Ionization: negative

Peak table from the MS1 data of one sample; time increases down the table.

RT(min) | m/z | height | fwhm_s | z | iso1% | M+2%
7.85 | 306.996 | 1.3e3 | 34 | - | - | -
7.89 | 963.346 | 1.7e4 | 84 | 1 | 44 | 15
7.89 | 579.044 | 1.1e4 | 45 | 1 | 20 | -
7.89 | 330.947 | 6.9e3 | 57 | - | - | -
7.89 | 620.972 | 3.7e3 | 36 | 1 | 27 | -
7.89 | 454.977 | 3.6e3 | 38 | - | - | -
7.89 | 619.975 | 2.8e3 | 45 | - | - | -
7.89 | 320.955 | 2.5e3 | 47 | - | - | -
7.89 | 618.005 | 2.5e3 | 36 | - | - | -
7.89 | 352.929 | 2.4e3 | 51 | - | - | -
7.89 | 465.970 | 1.6e3 | 31 | - | - | -
7.89 | 212.938 | 1.2e3 | 33 | - | - | -
7.89 | 230.499 | 1.2e3 | 34 | - | - | -
7.93 | 330.956 | 6.0e3 | 81 | - | - | -
7.93 | 601.026 | 5.5e3 | 45 | 1 | 15 | -
7.93 | 500.928 | 3.8e3 | 53 | - | - | -
7.93 | 350.940 | 3.0e3 | 49 | - | - | -
7.93 | 319.948 | 3.0e3 | 45 | - | - | -
7.93 | 1119.352 | 1.8e3 | 47 | - | - | -
7.93 | 735.048 | 1.6e3 | 18 | - | - | -
7.93 | 658.926 | 1.5e3 | 54 | - | - | -
7.93 | 456.108 | 1.4e3 | 22 | - | - | -
7.93 | 352.938 | 1.3e3 | 38 | - | - | -
7.93 | 985.328 | 1.3e3 | 38 | - | - | -
7.97 | 502.934 | 2.8e3 | 40 | - | - | -
7.97 | 506.944 | 1.8e3 | 45 | - | - | -
7.97 | 445.001 | 1.8e3 | 16 | - | - | -
7.97 | 485.965 | 1.4e3 | 11 | - | - | -
7.97 | 520.931 | 1.2e3 | 16 | - | - | -
7.97 | 611.109 | 1.2e3 | 22 | - | - | -
7.97 | 429.027 | 1.2e3 | 13 | - | - | -
8.00 | 376.963 | 2.3e3 | 36 | - | - | -
8.00 | 903.418 | 2.2e3 | 49 | - | - | -
8.00 | 482.125 | 1.3e3 | 33 | - | - | -
8.00 | 1233.710 | 1.3e3 | 24 | 1 | 115 | -
8.00 | 520.081 | 1.2e3 | 43 | - | - | -
8.04 | 303.034 | 6.0e3 | 18 | - | - | -
8.04 | 194.936 | 3.9e3 | 56 | - | - | -
8.04 | 453.020 | 2.5e3 | 15 | - | - | -
8.04 | 459.037 | 1.9e3 | 15 | - | - | -
8.04 | 365.004 | 1.7e3 | 15 | - | - | -
8.04 | 193.035 | 1.4e3 | 13 | - | - | -
8.04 | 514.151 | 1.2e3 | 22 | - | - | -
8.08 | 319.007 | 3.8e3 | 15 | - | - | -
8.08 | 464.099 | 2.7e3 | 38 | - | - | -
8.08 | 133.014 | 2.4e3 | 18 | - | - | -
8.08 | 977.361 | 2.1e3 | 18 | - | - | -
8.08 | 475.011 | 1.9e3 | 13 | - | - | -
8.08 | 317.049 | 1.5e3 | 23 | - | - | -
8.08 | 367.000 | 1.4e3 | 20 | - | - | -
8.08 | 414.905 | 1.3e3 | 20 | - | - | -
8.08 | 496.140 | 1.2e3 | 16 | - | - | -
8.11 | 534.993 | 4.6e3 | 13 | - | - | -
8.11 | 651.065 | 3.5e3 | 9 | - | - | -
8.11 | 667.042 | 3.5e3 | 11 | - | - | -
8.11 | 556.985 | 3.1e3 | 13 | - | - | -
8.11 | 689.023 | 2.9e3 | 9 | - | - | -
8.11 | 536.990 | 2.4e3 | 18 | - | - | -
8.11 | 147.030 | 2.3e3 | 15 | - | - | -
8.11 | 533.993 | 2.0e3 | 11 | - | - | -
8.11 | 230.991 | 1.9e3 | 18 | - | - | -
8.11 | 459.016 | 1.4e3 | 18 | - | - | -
8.11 | 556.970 | 1.3e3 | 13 | - | - | -
8.15 | 533.017 | 8.9e3 | 13 | 1 | 14 | -
8.15 | 517.043 | 7.7e3 | 13 | 1 | 18 | -
8.15 | 400.979 | 7.5e3 | 13 | - | - | -
8.15 | 511.026 | 6.5e3 | 13 | - | - | -
8.15 | 339.057 | 4.5e3 | 13 | - | - | -
8.15 | 399.972 | 3.2e3 | 16 | - | - | -
8.15 | 402.978 | 3.2e3 | 18 | - | - | -
8.15 | 402.968 | 2.6e3 | 22 | - | - | -
8.15 | 607.015 | 2.6e3 | 14 | - | - | -
8.15 | 327.094 | 2.5e3 | 20 | - | - | -
8.15 | 739.062 | 2.3e3 | 9 | - | - | -
8.15 | 667.025 | 1.8e3 | 11 | - | - | -
8.15 | 673.048 | 1.8e3 | 11 | - | - | -
8.15 | 739.217 | 1.7e3 | 18 | - | - | -
8.15 | 572.960 | 1.6e3 | 11 | - | - | -
8.15 | 547.034 | 1.5e3 | 11 | - | - | -
8.15 | 629.185 | 1.4e3 | 31 | - | - | -
8.15 | 284.963 | 1.2e3 | 27 | - | - | -
8.18 | 377.013 | 1.6e4 | 18 | 1 | 14 | 8
8.18 | 605.040 | 5.5e3 | 14 | 1 | 22 | -
8.18 | 400.972 | 3.7e3 | 16 | - | - | -
8.18 | 583.047 | 3.5e3 | 18 | - | - | -
8.18 | 383.021 | 3.5e3 | 18 | - | - | -
8.18 | 423.010 | 2.0e3 | 34 | - | - | -
8.18 | 474.996 | 1.9e3 | 26 | - | - | -
8.18 | 621.016 | 1.8e3 | 7 | - | - | -
8.18 | 761.045 | 1.5e3 | 9 | - | - | -
8.18 | 591.025 | 1.5e3 | 16 | - | - | -
8.18 | 180.520 | 1.4e3 | 14 | - | - | -
8.18 | 606.017 | 1.3e3 | 14 | - | - | -
8.18 | 215.017 | 1.3e3 | 27 | - | - | -
8.22 | 589.064 | 4.8e3 | 18 | - | - | -
8.22 | 605.195 | 4.6e3 | 20 | - | - | -
8.22 | 1035.369 | 4.4e3 | 28 | 1 | 40 | -
8.22 | 398.995 | 2.8e3 | 16 | - | - | -
8.22 | 377.005 | 2.3e3 | 18 | - | - | -
8.22 | 471.993 | 2.1e3 | 29 | - | - | -
